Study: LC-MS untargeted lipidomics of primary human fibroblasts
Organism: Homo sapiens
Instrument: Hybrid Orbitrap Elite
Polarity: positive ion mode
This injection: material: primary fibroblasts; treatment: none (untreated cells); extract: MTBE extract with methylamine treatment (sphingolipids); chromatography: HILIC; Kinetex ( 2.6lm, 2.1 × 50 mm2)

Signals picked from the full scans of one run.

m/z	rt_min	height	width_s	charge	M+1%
530.405	2.72	8.3e3	77	-	-
442.389	2.72	8.0e3	25	-	-
474.379	2.72	6.7e3	22	-	-
529.392	2.72	6.5e3	8	-	-
394.353	2.72	6.3e3	5	-	-
528.353	2.72	6.2e3	22	-	-
293.295	2.72	5.8e3	5	-	-
488.394	2.72	5.6e3	7	-	-
557.424	2.72	5.3e3	12	-	-
526.373	2.72	5.2e3	13	-	-
254.259	2.72	4.3e3	8	-	-
429.405	2.72	4.0e3	9	-	-
283.283	2.72	3.9e3	8	-	-
610.577	2.73	2.8e4	99	-	-
672.526	2.73	2.2e4	10	1	54
486.379	2.73	1.6e4	49	-	-
556.384	2.73	1.1e4	22	-	-
476.322	2.73	8.2e3	21	-	-
452.394	2.73	7.2e3	52	-	-
207.159	2.73	6.7e3	10	-	-
328.285	2.73	6.6e3	26	-	-
558.436	2.73	6.1e3	6	-	-
446.347	2.73	5.6e3	14	-	-
540.447	2.73	4.9e3	10	-	-
250.217	2.73	4.3e3	9	-	-
611.183	2.75	8.7e3	16	-	-
516.353	2.75	8.1e3	9	-	-
808.739	2.75	7.9e3	7	-	-
537.165	2.75	6.1e3	16	-	-
251.201	2.75	6.0e3	7	-	-
374.063	2.75	5.9e3	4	-	-
413.290	2.75	5.6e3	9	-	-
820.739	2.75	5.0e3	16	-	-
312.253	2.75	4.5e3	5	-	-
393.291	2.76	7.7e3	13	-	-
339.264	2.76	7.6e3	18	-	-
239.176	2.76	6.9e3	15	-	-
463.426	2.76	6.7e3	7	-	-
294.279	2.76	6.0e3	21	-	-
610.468	2.76	5.5e3	7	-	-
